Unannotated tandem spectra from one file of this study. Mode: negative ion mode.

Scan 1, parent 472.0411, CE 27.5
strong (>30%): 61.9883
weak (<5%): 59.0139

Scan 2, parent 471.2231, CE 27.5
strong (>30%): 59.0138
medium (5-30%): 61.9883
weak (<5%): 173.0093

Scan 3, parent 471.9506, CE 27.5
strong (>30%): 61.9883
medium (5-30%): 59.0138

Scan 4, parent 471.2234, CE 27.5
strong (>30%): 59.0138 61.9883
medium (5-30%): 207.1392
weak (<5%): 71.0139

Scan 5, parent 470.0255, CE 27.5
strong (>30%): 61.9883
medium (5-30%): 302.0701 208.0614 59.0138
weak (<5%): 268.0824 300.0541 114.0195

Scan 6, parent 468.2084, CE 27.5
strong (>30%): 61.9883

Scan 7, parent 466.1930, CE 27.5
strong (>30%): 61.9883

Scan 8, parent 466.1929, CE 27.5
strong (>30%): 61.9883
weak (<5%): 78.9590 59.0138

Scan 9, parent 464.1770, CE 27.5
strong (>30%): 61.9883
medium (5-30%): 59.0138
weak (<5%): 301.0318

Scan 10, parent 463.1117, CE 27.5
strong (>30%): 194.9886 463.1116 149.0009
medium (5-30%): 295.2286 78.9589
weak (<5%): 195.9921

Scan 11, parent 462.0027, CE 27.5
strong (>30%): 61.9883
medium (5-30%): 152.9960 78.9590 59.0139
weak (<5%): 300.0262 182.9430 301.0375 271.0234

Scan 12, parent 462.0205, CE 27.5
strong (>30%): 61.9883
medium (5-30%): 59.0138

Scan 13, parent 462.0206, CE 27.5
strong (>30%): 61.9883
medium (5-30%): 59.0138
weak (<5%): 71.0138

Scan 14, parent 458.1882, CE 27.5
strong (>30%): 61.9883

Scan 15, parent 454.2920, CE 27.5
strong (>30%): 61.9883

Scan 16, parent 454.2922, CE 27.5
strong (>30%): 61.9883

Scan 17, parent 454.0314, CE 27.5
strong (>30%): 73.0117 152.0540 104.9838 184.0259
medium (5-30%): 94.9632 70.9961 89.0066 79.9396 137.0304 136.9560 61.9882 63.9624 128.0353
weak (<5%): 153.0573 59.0139 306.0765 64.9525 120.9790 276.1238 102.9681 161.0099 143.0460 79.9574

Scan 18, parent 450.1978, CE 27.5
strong (>30%): 61.9883
medium (5-30%): 59.0138

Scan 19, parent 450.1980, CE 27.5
strong (>30%): 61.9883

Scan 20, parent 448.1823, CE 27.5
strong (>30%): 61.9883
medium (5-30%): 59.0138

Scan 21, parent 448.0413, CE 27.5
strong (>30%): 61.9883 104.9839
medium (5-30%): 168.9821 286.0438 59.0138 285.0386
weak (<5%): 256.0333 151.0038 255.0299

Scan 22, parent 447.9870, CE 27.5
strong (>30%): 152.9959 61.9883 78.9590
medium (5-30%): 59.0138 96.9697
weak (<5%): 171.0070

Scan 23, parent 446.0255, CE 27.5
strong (>30%): 61.9883 255.0298
medium (5-30%): 284.0325 227.0349 59.0138 285.0403 300.0271 301.0354

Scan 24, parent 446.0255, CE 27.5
strong (>30%): 61.9883
medium (5-30%): 59.0138
weak (<5%): 71.0139 397.2069

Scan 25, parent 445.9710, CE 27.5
strong (>30%): 61.9883 78.9590
medium (5-30%): 59.0138 152.9961 149.0010
weak (<5%): 73.0118 173.0094 145.8366 174.0139 111.0454 89.0070 330.6990 110.8473 96.9697

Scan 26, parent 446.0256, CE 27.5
strong (>30%): 255.0298 284.0325 227.0350
medium (5-30%): 285.0403 61.9883 256.0376

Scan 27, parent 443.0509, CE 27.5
strong (>30%): 64.9525 59.0138 217.0177 73.0117
medium (5-30%): 137.0100 105.0379 101.0067 245.0114 168.9819 104.9839 70.9962 63.9445
weak (<5%): 218.0205 95.9168 70.9996

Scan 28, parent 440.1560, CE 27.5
strong (>30%): 61.9883
weak (<5%): 59.0138

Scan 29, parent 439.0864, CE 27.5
strong (>30%): 96.9696 78.9591
medium (5-30%): 96.9605

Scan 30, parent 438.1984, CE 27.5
strong (>30%): 61.9884
medium (5-30%): 79.9574 59.0138

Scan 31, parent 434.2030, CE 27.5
strong (>30%): 61.9883
weak (<5%): 59.0138

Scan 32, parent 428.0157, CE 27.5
strong (>30%): 104.9839 73.0117 152.0539 70.9961
medium (5-30%): 94.9631 134.9944 168.9820 184.0256 79.9397 59.0138 137.0097 137.0307 61.9883
weak (<5%): 79.9574 63.9623

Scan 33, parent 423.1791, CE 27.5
strong (>30%): 423.1810 59.0138 101.0247 89.0246 284.8291 129.0701 229.1555

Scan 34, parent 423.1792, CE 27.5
strong (>30%): 69.8080 423.1784 59.0138
medium (5-30%): 394.2233 129.7710 87.3495 57.4371

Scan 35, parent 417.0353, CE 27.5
strong (>30%): 121.0295
medium (5-30%): 59.0138 119.0502 163.0404 209.0444 61.9883 329.0670 285.0761 122.0332 249.0434
weak (<5%): 101.0244 75.0090 71.0138 277.0371 73.0293 83.0141

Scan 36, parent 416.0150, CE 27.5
strong (>30%): 61.9883

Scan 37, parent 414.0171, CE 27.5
strong (>30%): 61.9883
weak (<5%): 136.9739

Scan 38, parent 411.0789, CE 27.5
strong (>30%): 127.0224
medium (5-30%): 161.0099 87.0087 249.0614 411.0776
weak (<5%): 128.0255

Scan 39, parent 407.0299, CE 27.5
strong (>30%): 174.0169
medium (5-30%): 96.9601 279.0003 59.0138 173.0091 61.9883 79.9576
weak (<5%): 142.9987 86.9911 175.0204 158.9950

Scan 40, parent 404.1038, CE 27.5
strong (>30%): 61.9883

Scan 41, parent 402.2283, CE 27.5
strong (>30%): 61.9882 146.9659
medium (5-30%): 84.8597 107.9147 68.5291 99.4634

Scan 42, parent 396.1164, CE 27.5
strong (>30%): 118.8998 99.9259 396.1164
medium (5-30%): 135.9027 360.1397 115.9208 116.9287 150.8896 134.8947 119.9000
weak (<5%): 96.9604 100.9259

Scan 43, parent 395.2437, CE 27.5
strong (>30%): 277.2172 152.9959 78.9591
medium (5-30%): 278.2207

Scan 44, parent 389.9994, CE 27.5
strong (>30%): 61.9883
weak (<5%): 59.0137

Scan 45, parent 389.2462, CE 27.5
strong (>30%): 61.9882 247.9450 222.0331 59.0142

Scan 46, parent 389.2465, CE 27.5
strong (>30%): 70.9298 59.0140 302.8921 61.9881 299.2336 150.0771 218.0740 218.9421 211.1688 177.9505 307.8237

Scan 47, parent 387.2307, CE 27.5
strong (>30%): 61.9882 59.0137 320.8731 116.9278 380.6711 374.1355

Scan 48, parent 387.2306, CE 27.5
strong (>30%): 69.4128 280.2639
medium (5-30%): 59.0138 127.2156 336.3713

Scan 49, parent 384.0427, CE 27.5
strong (>30%): 61.9883 59.0138 108.9953
medium (5-30%): 66.9482 60.0171 64.9525 65.9404 79.9573 217.0182 109.9986 66.8916 73.0118
weak (<5%): 222.8947 213.0199

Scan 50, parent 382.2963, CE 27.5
strong (>30%): 59.0138

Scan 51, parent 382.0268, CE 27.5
strong (>30%): 59.0138
medium (5-30%): 106.9796 61.9882 106.9996 60.0170 73.0118 64.9524
weak (<5%): 79.9574 107.9831 104.9836 245.8426 108.9754 112.9880 105.9876

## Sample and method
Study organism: Allium macrostemon
Instrument: Q Exactive
Data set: Reference metabolome of Allium macrostemon, several tissues, redundant spectra removed
